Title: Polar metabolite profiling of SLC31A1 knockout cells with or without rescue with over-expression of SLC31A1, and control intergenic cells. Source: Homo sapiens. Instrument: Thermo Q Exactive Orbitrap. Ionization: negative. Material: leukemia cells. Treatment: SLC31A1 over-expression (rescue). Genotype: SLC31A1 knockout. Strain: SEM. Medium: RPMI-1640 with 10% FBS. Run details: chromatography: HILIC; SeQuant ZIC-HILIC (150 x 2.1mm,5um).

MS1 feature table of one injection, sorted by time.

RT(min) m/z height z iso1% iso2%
9.73 201.041 3.5e5 - - -
9.73 110.991 3.5e5 - - -
9.73 103.999 3.2e5 - - -
9.75 233.030 2.2e6 1 9 -
9.75 189.040 2.1e6 - - -
9.75 263.041 8.6e5 1 4 -
9.75 295.918 8.0e5 - - -
9.75 127.004 6.3e5 - - -
9.75 259.057 6.1e5 - - -
9.75 100.934 5.8e5 - - -
9.75 227.961 5.4e5 - - -
9.75 235.046 4.4e5 - - -
9.75 259.046 4.1e5 - - -
9.75 294.994 3.7e5 - - -
9.75 159.041 3.3e5 - - -
9.78 213.052 1.8e6 - - -
9.78 160.025 1.7e6 - - -
9.78 201.981 1.2e6 - - -
9.78 321.047 9.5e5 1 12 -
9.78 108.043 7.7e5 - - -
9.78 172.062 7.5e5 - - -
9.78 219.051 7.2e5 - - -
9.78 124.040 4.9e5 - - -
9.78 204.051 4.8e5 - - -
9.78 234.062 4.8e5 - - -
9.78 305.052 4.6e5 - - -
9.78 211.036 4.4e5 - - -
9.78 165.960 4.4e5 - - -
9.78 184.971 4.3e5 - - -
9.78 199.036 4.0e5 - - -
9.78 363.038 3.9e5 - - -
9.78 276.053 3.8e5 - - -
9.78 313.062 3.5e5 - - -
9.78 215.067 3.4e5 - - -
9.78 192.023 3.3e5 - - -
9.78 335.079 3.3e5 - - -
9.81 185.969 6.0e5 - - -
9.81 323.062 5.3e5 - - -
9.81 77.029 4.2e5 - - -
9.81 289.029 4.2e5 - - -
